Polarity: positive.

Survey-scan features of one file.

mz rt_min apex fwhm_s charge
440.874 2.32 2.7e3 2 3
282.907 2.32 3.7e3 6 -
442.232 2.33 2.7e3 2 2
448.240 2.33 2.6e3 2 -
447.989 2.33 2.6e3 2 2
346.222 2.33 1.2e4 2 1
348.176 2.33 4.3e3 2 -
229.152 2.33 4.2e3 3 -
302.196 2.33 3.7e3 4 -
258.130 2.33 3.3e3 10 -
276.181 2.33 2.5e3 2 -
170.060 2.34 1.9e4 2 1
289.049 2.34 1.6e4 2 -
159.092 2.34 1.2e4 2 -
622.076 2.34 1.1e4 2 2
117.057 2.34 1.0e4 2 -
132.081 2.34 1.0e4 2 -
115.055 2.34 9.3e3 2 1
178.134 2.34 8.1e3 2 -
130.064 2.34 7.8e3 2 -
227.078 2.34 7.7e3 2 -
373.001 2.34 6.9e3 2 -
498.062 2.34 6.5e3 3 -
306.039 2.34 6.3e3 2 1
142.065 2.34 6.3e3 2 -
243.044 2.34 6.1e3 2 -
497.862 2.34 5.6e3 2 -
622.827 2.34 5.4e3 2 -
284.068 2.34 5.1e3 3 -
498.264 2.34 5.0e3 2 -
590.651 2.34 4.0e3 1 -
442.991 2.34 3.2e3 2 2
443.243 2.34 3.1e3 2 2
829.097 2.34 2.9e3 2 3
160.076 2.34 2.8e3 2 -
498.465 2.34 2.5e3 2 -
193.521 2.34 2.5e3 2 -
311.031 2.34 2.4e3 2 -
622.327 2.35 1.6e4 3 1
302.080 2.35 5.0e3 2 1
631.811 2.35 3.7e3 3 -
631.559 2.35 2.5e3 2 2
391.009 2.35 2.5e3 2 -
414.906 2.35 9.3e3 2 3
654.341 2.35 2.9e3 3 -
590.314 2.36 6.6e3 3 -
236.073 2.36 4.5e3 26 -
416.232 2.36 3.9e3 2 2
304.175 2.37 9.3e3 3 1
708.358 2.37 6.7e3 3 2
566.889 2.37 4.9e3 2 -
590.061 2.37 4.5e3 2 -
708.105 2.37 4.4e3 3 2
325.519 2.37 3.9e3 2 -
567.089 2.37 3.6e3 3 -
566.689 2.37 3.5e3 2 -
640.084 2.37 3.0e3 2 2
640.336 2.37 2.5e3 3 2
567.289 2.37 2.6e3 2 -
734.300 2.38 1.2e4 2 1
386.628 2.38 1.2e4 2 2
297.170 2.38 3.9e3 3 -
405.600 2.38 2.8e3 2 2
441.331 2.38 1.3e4 2 1
221.169 2.38 9.3e3 2 2
475.252 2.38 4.0e3 2 2
257.975 2.39 1.1e4 3 -
475.503 2.39 3.5e3 3 -
633.334 2.39 3.1e3 2 3
682.036 2.39 2.5e3 2 3
534.289 2.39 7.5e3 2 3
114.091 2.39 2.6e3 3 -
532.778 2.39 2.6e3 3 -
400.970 2.40 4.4e3 2 2
401.219 2.40 3.7e3 2 -
241.999 2.40 2.8e3 6 -
195.961 2.40 2.7e3 43 -
139.018 2.40 1.5e4 140 -
437.261 2.40 4.9e3 3 2
145.002 2.40 3.7e3 33 -
692.044 2.40 3.6e3 2 3
573.300 2.40 2.8e3 4 2
245.917 2.40 2.4e3 11 -
412.560 2.41 4.1e3 5 -
70.013 2.41 6.0e3 97 -
590.052 2.41 3.3e3 2 -
197.172 2.42 1.1e4 114 -
261.143 2.42 8.4e3 2 -
590.303 2.42 4.4e3 3 -
249.155 2.42 4.2e3 3 -
448.570 2.42 3.3e3 2 -
332.173 2.42 3.1e3 2 2
384.772 2.43 5.4e3 2 2
663.334 2.43 4.0e3 2 2
236.992 2.43 3.4e3 4 -
455.212 2.43 3.3e3 2 3
378.631 2.43 3.0e3 2 -
332.421 2.43 2.7e3 2 -
461.564 2.43 4.7e3 2 3
718.308 2.43 3.1e3 2 1
530.289 2.43 2.9e3 3 3
218.974 2.43 2.7e3 4 -
676.334 2.43 2.4e3 3 2
283.175 2.44 1.6e4 2 -
572.287 2.44 8.8e3 2 3
429.467 2.44 6.7e3 2 2
429.720 2.44 6.1e3 2 -
549.752 2.44 4.4e3 2 -
505.279 2.44 3.7e3 2 3
366.836 2.44 2.7e3 2 3
533.866 2.44 4.1e3 2 -
667.078 2.44 3.4e3 2 -
236.999 2.44 2.9e3 6 -
321.128 2.44 2.9e3 2 -
666.825 2.44 2.6e3 2 2
437.741 2.45 2.6e3 2 2
155.154 2.45 1.3e4 2 1
272.936 2.45 9.0e3 3 -
504.465 2.45 2.5e3 2 -
316.212 2.46 1.4e4 2 1
201.110 2.46 3.1e3 2 -
169.046 2.47 7.7e3 141 -
434.874 2.47 5.3e3 2 3
651.806 2.48 4.0e3 2 2
506.517 2.48 2.6e3 2 2
447.523 2.48 2.5e3 2 3
461.248 2.48 5.9e3 2 3
691.368 2.48 3.4e3 2 2
454.728 2.48 2.9e3 2 2
364.219 2.48 2.8e3 2 2
301.119 2.49 1.3e4 3 1
458.553 2.49 9.6e3 2 3
534.744 2.49 9.5e3 2 2
687.326 2.49 4.1e3 2 2
471.203 2.49 3.8e3 2 -
254.174 2.49 3.0e3 2 -
477.561 2.49 1.8e4 2 3
384.771 2.50 2.0e4 2 2
715.836 2.50 5.8e3 2 2
490.209 2.50 5.1e3 2 3
768.534 2.50 3.3e3 2 1
174.021 2.50 7.2e3 2 -
520.241 2.50 3.6e3 2 3
274.968 2.51 4.2e3 5 -
257.979 2.51 1.1e4 2 -
188.068 2.51 5.8e3 3 -
274.965 2.51 4.3e3 13 -
318.879 2.52 1.1e4 1 -
188.919 2.52 1.1e4 1 -
280.099 2.52 1.0e4 3 -
88.023 2.52 7.7e3 1 -
231.910 2.52 7.7e3 4 -
151.035 2.52 7.0e3 86 -
100.112 2.52 5.6e3 2 -
368.848 2.52 5.5e3 2 -
77.039 2.52 4.3e3 2 -
146.029 2.52 2.9e3 54 -
334.849 2.52 2.6e3 2 -
149.954 2.52 2.5e3 1 -
285.100 2.52 9.2e3 2 -
247.144 2.52 4.9e3 2 -
167.549 2.52 3.4e3 128 -
176.554 2.53 3.4e3 173 -
258.130 2.53 2.8e3 14 -
279.092 2.53 6.1e3 9 1
402.162 2.53 3.3e3 2 2
392.926 2.54 1.5e4 2 -
784.343 2.54 7.6e3 2 2
535.881 2.54 6.8e3 2 3
517.909 2.54 6.5e3 2 3
776.359 2.54 4.6e3 2 2
530.555 2.54 3.3e3 2 3
548.531 2.54 3.1e3 2 3
488.281 2.54 2.9e3 3 -
803.313 2.54 2.9e3 2 2
402.413 2.54 2.8e3 2 -
388.933 2.54 2.8e3 2 2
295.126 2.54 2.7e3 2 -
393.426 2.54 2.5e3 2 -
795.329 2.54 2.5e3 2 2
388.683 2.54 2.8e3 3 2
396.872 2.55 1.3e4 2 3
594.804 2.55 5.0e3 2 2
327.200 2.56 1.9e4 2 1
269.156 2.56 1.5e4 2 1
130.159 2.56 4.4e3 7 -
415.879 2.56 3.2e3 2 3
263.138 2.56 3.2e3 3 -
344.227 2.56 1.6e4 2 1
365.156 2.56 2.9e3 2 -
481.222 2.57 1.1e4 2 2
218.974 2.57 2.8e3 5 -
279.133 2.57 8.0e3 1 -
519.247 2.57 3.9e3 2 2
541.351 2.57 2.5e3 3 1
547.760 2.58 1.6e4 2 2
257.979 2.58 1.1e4 21 -
147.090 2.58 5.1e3 3 1
236.992 2.58 3.2e3 5 -
378.492 2.58 3.2e3 2 -
526.361 2.58 3.2e3 2 2
236.070 2.58 3.3e3 3 -
566.731 2.58 3.1e3 3 -
491.753 2.59 3.3e3 2 2
377.549 2.59 3.4e3 2 3
583.278 2.60 1.8e4 2 2
401.837 2.60 5.7e3 2 3
460.238 2.60 5.6e3 2 -
459.988 2.60 5.4e3 2 2
602.249 2.60 3.4e3 3 2
612.980 2.60 3.5e3 2 3
660.774 2.61 1.7e4 3 -
660.628 2.61 1.2e4 3 -
770.568 2.61 1.2e4 3 3
771.070 2.61 1.0e4 2 -
578.303 2.61 8.5e3 3 -
679.211 2.61 7.8e3 3 -
578.429 2.61 7.2e3 3 -
924.677 2.61 7.2e3 2 -
456.231 2.61 7.1e3 2 2
679.354 2.61 6.7e3 3 -
661.203 2.61 6.2e3 2 -
924.881 2.61 5.2e3 3 -
715.499 2.61 5.2e3 2 -
925.080 2.61 4.9e3 2 -
679.497 2.61 4.1e3 2 -
594.188 2.61 3.8e3 2 -
777.056 2.61 2.9e3 3 3
791.744 2.61 2.8e3 3 1
925.276 2.61 2.7e3 3 -
344.692 2.61 2.6e3 2 -
578.053 2.61 2.5e3 2 -
924.277 2.61 2.5e3 2 -
619.196 2.61 2.5e3 3 -
594.562 2.61 2.5e3 3 -
993.702 2.61 1.9e4 2 -
709.649 2.61 1.8e4 2 1
621.571 2.61 1.7e4 2 -
621.195 2.61 1.7e4 3 2
770.733 2.61 1.6e4 2 -
827.755 2.61 1.6e4 2 -
710.508 2.61 1.6e4 2 -
993.304 2.61 1.5e4 2 1
660.917 2.61 1.5e4 3 -
993.904 2.61 1.4e4 2 -
828.756 2.61 1.4e4 2 -
834.412 2.61 1.2e4 2 -
661.059 2.61 1.1e4 2 -
834.750 2.61 9.0e3 2 -
679.068 2.61 8.5e3 2 -
994.105 2.61 8.4e3 3 -
792.077 2.61 8.0e3 3 2
678.924 2.61 6.9e3 3 -
621.074 2.61 6.2e3 2 -
791.909 2.61 5.9e3 3 3
621.822 2.61 5.8e3 2 -
993.104 2.61 5.7e3 3 -
770.401 2.61 5.7e3 3 1
578.180 2.61 5.7e3 2 2
792.411 2.61 5.6e3 3 -
578.553 2.61 5.4e3 2 -
924.478 2.61 5.3e3 3 -
715.356 2.61 5.2e3 3 -
660.486 2.61 4.7e3 3 1
670.923 2.61 4.1e3 2 -
715.213 2.61 3.9e3 2 -
661.344 2.61 3.9e3 3 -
835.082 2.61 3.9e3 3 -
594.436 2.61 3.8e3 3 -
694.927 2.61 3.8e3 2 -
950.288 2.61 3.6e3 3 -
715.642 2.61 3.4e3 3 -
671.063 2.61 3.4e3 2 -
840.739 2.61 3.3e3 3 -
695.072 2.61 3.2e3 3 -
950.488 2.61 3.1e3 2 -
829.099 2.61 3.1e3 3 -
832.083 2.61 3.0e3 3 -
694.785 2.61 3.0e3 2 -
642.337 2.61 3.0e3 2 -
678.783 2.61 2.9e3 2 -
834.079 2.61 2.9e3 3 -
642.619 2.61 2.9e3 2 -
997.895 2.61 2.8e3 3 -
695.218 2.61 2.8e3 3 -
619.064 2.61 2.7e3 2 -
715.786 2.61 2.5e3 2 -
841.070 2.61 2.5e3 2 -
998.096 2.61 2.5e3 3 -
671.206 2.61 2.4e3 3 -
652.804 2.62 2.0e4 2 2
834.244 2.62 8.8e3 3 3
621.068 2.62 6.5e3 3 -
448.189 2.62 4.6e3 2 3
782.567 2.62 4.0e3 2 -
218.977 2.62 2.9e3 2 -
573.757 2.62 2.9e3 2 -
642.480 2.62 2.9e3 2 -
782.406 2.62 2.8e3 3 3
782.907 2.62 2.7e3 2 -
621.951 2.62 2.7e3 2 -
670.778 2.62 2.5e3 3 -
831.584 2.62 2.4e3 3 3
745.418 2.62 3.4e3 2 -
434.780 2.62 3.0e3 3 2
868.548 2.62 2.8e3 2 1
236.995 2.62 2.7e3 3 -
605.331 2.62 2.6e3 1 2
650.379 2.63 4.4e3 3 -
609.275 2.63 4.1e3 2 2
403.893 2.63 2.6e3 2 3
383.895 2.63 8.9e3 2 3
520.505 2.63 7.3e3 3 -
575.339 2.63 5.3e3 2 2
520.305 2.63 4.7e3 3 -
574.493 2.63 4.7e3 2 -
520.705 2.63 4.6e3 3 -
608.314 2.63 4.2e3 3 2
650.128 2.63 3.4e3 2 2
574.893 2.63 2.5e3 2 -
586.331 2.63 2.5e3 2 -
574.696 2.64 3.7e3 2 -
574.292 2.64 3.1e3 2 -
520.905 2.64 2.6e3 2 -
475.988 2.64 8.2e3 2 2
476.240 2.64 8.0e3 2 -
634.311 2.64 6.6e3 2 3
790.242 2.64 5.1e3 2 -
677.643 2.64 4.6e3 3 -
677.353 2.64 4.0e3 2 -
177.138 2.64 3.6e3 5 -
677.782 2.64 3.4e3 3 -
790.075 2.64 3.4e3 3 3
593.191 2.64 2.7e3 3 -
677.494 2.65 5.2e3 3 -
592.935 2.65 3.6e3 2 -
790.581 2.65 3.4e3 2 -
593.060 2.65 3.3e3 2 -
592.806 2.65 3.2e3 2 -
190.088 2.65 3.4e3 2 -
511.246 2.65 2.6e3 2 -
282.903 2.66 4.0e3 11 -
362.238 2.66 3.1e3 3 -
371.227 2.67 9.3e3 2 -
362.243 2.67 3.0e3 2 -
593.908 2.67 1.3e4 2 -
318.191 2.67 1.2e4 2 1
594.107 2.67 1.1e4 2 -
239.969 2.67 9.9e3 3 -
593.705 2.67 8.0e3 2 1
594.307 2.67 7.9e3 3 -
742.129 2.67 4.9e3 2 2
742.382 2.67 4.9e3 2 -
594.508 2.67 3.8e3 2 -
706.373 2.67 3.5e3 2 -
495.091 2.67 3.4e3 2 3
741.881 2.67 2.9e3 2 1
241.999 2.67 2.9e3 12 -
618.074 2.67 2.5e3 2 -
706.082 2.68 5.0e3 2 -
706.228 2.68 3.9e3 2 -
823.595 2.68 3.8e3 2 -
599.386 2.68 3.7e3 2 1
705.939 2.68 3.2e3 3 -
617.950 2.68 3.2e3 3 -
218.974 2.68 2.6e3 4 -
823.927 2.68 2.5e3 2 -
823.429 2.68 2.4e3 2 3
687.317 2.68 6.5e3 2 2
699.350 2.68 3.8e3 2 -
699.101 2.68 2.4e3 2 2
377.146 2.69 9.9e3 2 1
493.999 2.69 6.8e3 2 -
493.748 2.69 6.0e3 2 2
657.991 2.69 4.6e3 2 3
387.153 2.69 4.5e3 2 -
336.192 2.69 4.2e3 2 1
850.537 2.69 2.7e3 3 1
215.125 2.69 1.7e4 4 -
399.126 2.69 4.0e3 2 -
272.186 2.70 1.5e4 2 -
417.451 2.70 8.9e3 2 2
814.915 2.70 8.6e3 2 2
556.263 2.70 7.3e3 2 3
417.701 2.70 7.2e3 2 -
617.361 2.70 7.0e3 2 1
537.611 2.70 3.2e3 2 3
236.999 2.70 3.1e3 6 -
446.236 2.70 3.0e3 3 2
672.353 2.70 2.7e3 3 2
605.307 2.70 2.5e3 3 2
639.996 2.70 3.6e3 3 3
480.250 2.70 3.0e3 2 2
480.500 2.70 2.7e3 3 -
246.170 2.71 1.2e4 2 -
330.204 2.71 5.2e3 2 -
787.370 2.71 4.7e3 2 2
787.121 2.71 3.7e3 2 2
830.393 2.71 3.4e3 3 -
830.595 2.71 3.3e3 2 -
